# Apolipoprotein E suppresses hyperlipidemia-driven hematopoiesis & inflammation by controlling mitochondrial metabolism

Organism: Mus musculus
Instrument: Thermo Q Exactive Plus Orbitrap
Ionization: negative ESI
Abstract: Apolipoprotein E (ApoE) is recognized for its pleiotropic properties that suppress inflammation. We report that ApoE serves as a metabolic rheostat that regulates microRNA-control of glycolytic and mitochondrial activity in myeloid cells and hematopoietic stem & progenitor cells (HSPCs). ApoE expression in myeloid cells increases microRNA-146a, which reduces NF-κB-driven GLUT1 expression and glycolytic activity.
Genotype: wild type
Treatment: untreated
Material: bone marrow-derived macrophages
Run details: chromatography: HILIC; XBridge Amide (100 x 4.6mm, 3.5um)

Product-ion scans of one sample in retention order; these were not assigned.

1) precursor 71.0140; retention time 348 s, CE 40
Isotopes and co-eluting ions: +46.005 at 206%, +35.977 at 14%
strong (>30%): 71.0140
medium (5-30%): 51.2967

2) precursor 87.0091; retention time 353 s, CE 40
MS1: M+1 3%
strong (>30%): 87.0091
medium (5-30%): 56.5467 58.2867 63.3549 64.9829 79.8358

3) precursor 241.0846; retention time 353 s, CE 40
strong (>30%): 197.1552
medium (5-30%): 78.9594
weak (<5%): 122.9857

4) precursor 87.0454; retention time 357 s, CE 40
strong (>30%): 87.0455
medium (5-30%): 75.0969

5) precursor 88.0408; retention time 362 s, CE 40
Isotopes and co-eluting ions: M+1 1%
strong (>30%): 88.0408
weak (<5%): 55.0469

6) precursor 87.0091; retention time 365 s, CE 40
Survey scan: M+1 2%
strong (>30%): 87.0092
medium (5-30%): 74.0673 76.9494

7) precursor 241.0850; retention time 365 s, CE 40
strong (>30%): 197.1553
medium (5-30%): 78.9594
weak (<5%): 122.9856

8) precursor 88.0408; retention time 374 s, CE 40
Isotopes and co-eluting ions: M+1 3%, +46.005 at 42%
strong (>30%): 88.0408
weak (<5%): 82.0340

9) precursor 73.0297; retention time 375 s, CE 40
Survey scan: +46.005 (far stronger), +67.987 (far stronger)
strong (>30%): 72.9933 73.0297

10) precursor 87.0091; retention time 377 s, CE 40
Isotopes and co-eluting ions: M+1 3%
strong (>30%): 87.0091
medium (5-30%): 57.2541 59.0137 65.1680

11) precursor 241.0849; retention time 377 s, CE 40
strong (>30%): 197.1552
medium (5-30%): 78.9594 122.9855 241.0864

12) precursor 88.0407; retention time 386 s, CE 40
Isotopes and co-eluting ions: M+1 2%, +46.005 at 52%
strong (>30%): 88.0408
weak (<5%): 71.0136

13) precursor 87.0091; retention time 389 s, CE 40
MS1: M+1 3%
strong (>30%): 87.0091
medium (5-30%): 63.6877

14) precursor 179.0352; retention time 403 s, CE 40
strong (>30%): 59.0138
medium (5-30%): 91.0556 135.0455

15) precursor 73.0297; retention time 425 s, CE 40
strong (>30%): 73.0297
medium (5-30%): 56.8657

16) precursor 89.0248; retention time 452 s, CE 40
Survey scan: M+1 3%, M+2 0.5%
strong (>30%): 89.0248
weak (<5%): 71.0138

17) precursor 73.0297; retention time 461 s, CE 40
strong (>30%): 67.3771 73.0297

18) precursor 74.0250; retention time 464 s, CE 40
strong (>30%): 74.0250
medium (5-30%): 50.1172 54.0161 54.5113 55.2109

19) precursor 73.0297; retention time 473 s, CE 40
strong (>30%): 73.0298
medium (5-30%): 61.6163

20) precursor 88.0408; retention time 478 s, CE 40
strong (>30%): 71.0140 88.0408
weak (<5%): 60.9930 72.9935

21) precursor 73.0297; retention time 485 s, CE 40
strong (>30%): 73.0297
medium (5-30%): 61.8098

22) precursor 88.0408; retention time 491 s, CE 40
strong (>30%): 88.0407
medium (5-30%): 59.0138 71.0141
weak (<5%): 66.0097 72.9923

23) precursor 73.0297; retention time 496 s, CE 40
strong (>30%): 73.0298
medium (5-30%): 56.5652

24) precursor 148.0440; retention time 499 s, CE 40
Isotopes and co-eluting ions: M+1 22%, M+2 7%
strong (>30%): 59.0137 71.0139 75.0091 89.0248 100.0405 148.0437
medium (5-30%): 70.9497 85.9402 90.0097 116.1502

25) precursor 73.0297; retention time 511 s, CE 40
strong (>30%): 73.0297
medium (5-30%): 72.9434 72.9933

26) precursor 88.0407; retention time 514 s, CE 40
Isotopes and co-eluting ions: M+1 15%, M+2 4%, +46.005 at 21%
strong (>30%): 59.0138 88.0408
weak (<5%): 52.0547 71.0140

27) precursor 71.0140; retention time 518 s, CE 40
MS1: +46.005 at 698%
strong (>30%): 71.0140
medium (5-30%): 55.5343

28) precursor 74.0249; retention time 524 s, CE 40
strong (>30%): 74.0250
weak (<5%): 70.2508

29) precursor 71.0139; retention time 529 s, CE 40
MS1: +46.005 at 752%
strong (>30%): 71.0140
medium (5-30%): 64.8996

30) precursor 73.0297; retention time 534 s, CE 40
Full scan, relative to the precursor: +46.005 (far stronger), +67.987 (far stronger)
strong (>30%): 73.0297
medium (5-30%): 72.9932

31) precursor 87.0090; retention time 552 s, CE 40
strong (>30%): 87.0091
medium (5-30%): 57.0751

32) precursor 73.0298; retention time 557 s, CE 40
strong (>30%): 73.0298

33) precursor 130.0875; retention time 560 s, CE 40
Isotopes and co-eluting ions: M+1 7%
strong (>30%): 130.0876
weak (<5%): 88.0407

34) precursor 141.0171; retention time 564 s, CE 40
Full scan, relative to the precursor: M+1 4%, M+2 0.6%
strong (>30%): 59.0138

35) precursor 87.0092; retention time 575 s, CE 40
strong (>30%): 87.0091
medium (5-30%): 57.2516

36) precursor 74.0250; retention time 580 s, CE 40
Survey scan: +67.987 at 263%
strong (>30%): 74.0250
medium (5-30%): 69.7206

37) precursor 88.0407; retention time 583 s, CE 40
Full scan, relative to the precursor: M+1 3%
strong (>30%): 88.0408

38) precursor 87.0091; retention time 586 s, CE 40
strong (>30%): 87.0091
medium (5-30%): 51.6765 55.2254 58.1368 60.8814 61.6102

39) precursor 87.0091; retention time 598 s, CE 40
strong (>30%): 87.0090
medium (5-30%): 65.8397

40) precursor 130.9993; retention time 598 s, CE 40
strong (>30%): 53.9150 59.0136 87.0458 88.0412 89.0442

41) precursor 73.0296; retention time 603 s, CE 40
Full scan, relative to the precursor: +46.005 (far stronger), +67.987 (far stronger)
strong (>30%): 73.0297
weak (<5%): 55.6411

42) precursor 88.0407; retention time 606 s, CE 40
strong (>30%): 88.0408
weak (<5%): 55.9486

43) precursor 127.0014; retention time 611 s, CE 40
strong (>30%): 85.0300
medium (5-30%): 59.0138
weak (<5%): 88.0407

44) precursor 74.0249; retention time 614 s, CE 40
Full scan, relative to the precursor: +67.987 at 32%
strong (>30%): 74.0250
weak (<5%): 71.6330

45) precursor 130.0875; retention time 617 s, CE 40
strong (>30%): 130.0876
weak (<5%): 88.0408

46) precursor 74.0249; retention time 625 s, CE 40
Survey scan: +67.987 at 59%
strong (>30%): 74.0250
weak (<5%): 66.4451

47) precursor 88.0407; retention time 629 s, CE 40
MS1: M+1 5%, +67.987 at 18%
strong (>30%): 88.0408
weak (<5%): 59.0138

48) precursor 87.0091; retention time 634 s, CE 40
strong (>30%): 65.1827 87.0092

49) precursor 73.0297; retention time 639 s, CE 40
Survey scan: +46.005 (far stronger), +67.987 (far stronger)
strong (>30%): 73.0135

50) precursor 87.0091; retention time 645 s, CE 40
strong (>30%): 56.9679 87.0092

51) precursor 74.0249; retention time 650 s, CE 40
strong (>30%): 74.0250
weak (<5%): 64.1121
